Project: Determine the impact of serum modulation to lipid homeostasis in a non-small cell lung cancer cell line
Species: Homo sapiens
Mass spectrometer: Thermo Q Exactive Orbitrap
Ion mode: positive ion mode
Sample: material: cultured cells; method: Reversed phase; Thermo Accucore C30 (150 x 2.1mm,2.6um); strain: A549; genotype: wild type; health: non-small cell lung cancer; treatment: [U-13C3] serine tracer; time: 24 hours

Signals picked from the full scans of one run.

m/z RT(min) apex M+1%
997.912 29.82 9.0e4 -
984.275 29.82 8.4e4 -
1315.316 29.83 8.5e4 -
223.096 29.84 2.0e5 -
369.351 29.84 1.9e5 29
338.144 29.84 1.7e5 -
316.227 29.84 8.6e4 -
578.437 29.84 8.5e4 -
271.205 29.88 1.5e5 -
1186.288 29.88 1.1e5 -
512.494 29.90 9.7e4 -
301.216 29.92 9.1e4 -
453.238 29.94 8.1e4 -
652.187 29.95 1.5e5 -
371.162 30.04 1.6e5 -
480.157 30.08 4.1e5 -
537.506 30.08 2.5e5 -
227.022 30.08 1.7e5 -
279.159 30.10 3.1e5 17
630.331 30.10 1.9e5 30
578.437 30.10 8.9e4 -
442.337 30.11 5.3e5 -
623.310 30.11 2.4e5 -
425.311 30.11 9.8e4 -
510.478 30.25 1.3e5 -
1354.369 30.25 8.8e4 -
283.121 30.26 1.8e5 -
1073.019 30.26 1.0e5 -
844.224 30.28 1.9e5 -
287.200 30.38 1.3e5 -
511.490 30.39 2.5e5 -
950.946 30.43 1.1e5 -
951.949 30.46 9.9e4 -
572.307 30.46 9.9e4 -
322.176 30.46 8.5e4 -
338.253 30.47 3.2e5 -
301.179 30.47 1.3e5 -
780.211 30.53 1.9e5 -
1047.004 30.55 1.5e5 81
541.793 30.58 8.8e4 -
381.297 30.72 1.2e5 -
397.237 30.80 1.2e5 -
538.508 30.81 1.0e5 -
1228.298 30.83 1.1e5 -
1020.987 30.83 1.1e5 75
493.480 30.86 1.0e5 -
539.522 30.87 1.8e5 -
785.714 30.89 8.6e4 -
285.148 30.89 8.1e4 -
567.555 30.90 1.2e5 -
780.758 30.91 4.2e5 63
369.351 30.93 1.1e5 -
522.204 30.94 1.6e5 -
289.058 30.94 1.0e5 -
520.395 30.96 9.6e4 -
644.493 30.97 8.3e4 -
465.448 30.98 9.3e4 -
301.058 30.98 8.1e4 -
682.486 30.99 9.8e4 -
631.192 31.00 8.2e4 -
519.138 31.01 8.3e4 -
551.270 31.02 5.4e5 -
373.098 31.02 2.0e5 -
1206.331 31.03 9.3e4 -
578.436 31.04 8.3e4 -
353.266 31.09 9.8e4 -
322.176 31.12 8.5e4 -
587.311 31.17 9.0e4 -
595.585 31.18 9.4e4 -
249.133 31.32 1.7e5 -
631.193 31.45 8.5e4 -
607.546 31.47 9.0e4 -
694.327 31.49 9.9e4 -
303.195 31.49 9.2e4 -
754.743 31.50 9.7e4 -
324.237 31.50 9.5e4 -
555.176 31.52 3.0e5 -
630.331 31.68 1.7e5 -
501.383 31.71 1.8e5 -
1036.261 31.71 1.4e5 -
453.238 31.73 1.0e5 -
587.273 31.76 2.1e5 -
219.195 31.76 1.4e5 -
549.415 31.76 1.1e5 -
236.222 31.77 9.8e4 -
380.264 31.78 8.4e4 -
948.968 31.83 8.3e4 -
604.348 31.87 1.2e5 -
848.514 32.00 9.4e4 -
906.672 32.01 8.6e4 -
718.385 32.14 8.1e4 -
303.143 32.19 3.4e5 -
1132.313 32.23 8.5e4 -
338.217 32.34 1.9e5 -
464.130 32.34 8.6e4 -
322.177 32.44 1.1e5 -
596.290 32.44 8.8e4 -
253.195 32.46 1.1e5 -
390.110 32.51 9.1e4 -
551.483 32.53 1.9e5 -
483.459 32.59 2.2e5 -
549.415 32.59 8.4e4 -
892.541 32.75 8.5e4 -
322.176 32.80 1.1e5 -
267.171 32.84 2.4e5 -
542.391 32.85 9.1e4 -
906.671 32.85 8.3e4 -
782.774 32.86 1.4e5 -
464.212 32.92 5.3e5 -
332.331 32.92 9.6e4 -
438.306 32.92 9.1e4 -
644.492 32.92 8.9e4 -
613.163 32.97 8.4e4 -
360.362 33.02 1.1e5 -
491.374 33.13 8.6e4 -
251.149 33.19 1.0e5 -
449.432 33.26 8.2e4 -
460.275 33.28 8.5e4 -
596.379 33.30 8.2e4 -
437.221 33.31 9.0e4 -
523.452 33.38 1.4e5 -
361.326 33.43 9.5e4 -
579.514 33.45 1.3e5 35
549.415 33.47 8.2e4 -
721.576 33.48 1.0e5 56
760.462 33.52 9.8e4 -
304.248 33.64 9.1e4 -
541.793 33.64 8.4e4 -
360.323 33.78 3.7e5 -
1143.204 33.79 1.0e5 -
685.435 33.85 1.4e5 -
1079.192 33.86 1.0e5 -
887.155 33.86 8.1e4 -
304.299 33.88 8.4e4 -
203.052 33.89 1.7e5 -
254.161 33.91 2.8e5 -
1015.180 33.96 1.0e5 -
327.141 33.97 1.1e5 -
951.168 33.98 8.7e4 -
369.428 34.01 1.1e5 -
630.331 34.16 1.4e5 -
329.156 34.16 1.2e5 -
1335.242 34.16 8.9e4 -
1207.217 34.19 8.6e4 -
337.074 34.21 2.3e5 -
425.214 34.21 1.2e5 -
263.083 34.21 9.2e4 -
284.073 34.23 1.9e5 -
341.028 34.24 1.0e5 -
285.065 34.25 9.6e4 -
384.193 34.34 1.7e5 -
262.091 34.37 1.8e5 -
387.235 34.37 1.0e5 -
393.297 34.38 2.1e5 -
256.104 34.41 1.0e5 -
241.101 34.44 3.7e5 -
411.093 34.44 2.6e5 -
277.061 34.44 1.0e5 -
311.146 34.44 8.9e4 -
331.208 34.44 8.1e4 -
217.104 34.46 1.8e5 -
299.043 34.47 2.4e5 -
343.136 34.47 1.5e5 -
343.208 34.55 1.2e5 -
630.331 34.58 1.1e5 -
366.108 34.58 1.0e5 -
419.044 34.59 1.5e5 -
351.057 34.60 1.4e5 -
223.096 34.60 1.1e5 -
301.140 34.61 1.2e5 -
591.224 34.66 1.8e5 -
821.377 34.66 9.1e4 -
277.082 34.69 3.3e5 -
299.065 34.69 1.2e5 -
400.167 34.69 9.1e4 -
469.168 34.71 1.0e5 -
216.922 34.72 1.7e5 -
487.032 34.72 8.8e4 -
630.332 34.75 1.0e5 -
398.150 34.76 2.3e5 -
501.086 34.76 1.2e5 -
413.120 34.78 3.1e5 -
271.115 34.78 2.2e5 -
427.067 34.78 1.7e5 -
645.272 34.79 3.8e5 -
519.241 34.79 1.8e5 -
488.872 34.79 1.2e5 -
329.193 34.79 8.8e4 -
341.099 34.80 6.7e5 13
348.201 34.80 1.9e5 -
389.250 34.80 1.6e5 -
242.925 34.80 1.2e5 -
226.951 34.81 6.8e5 -
498.901 34.81 1.7e5 -
566.891 34.81 1.0e5 -
575.256 34.82 2.7e5 -
485.112 34.82 1.6e5 -
420.884 34.82 1.4e5 -
596.328 34.82 1.0e5 -
430.913 34.83 2.6e5 -
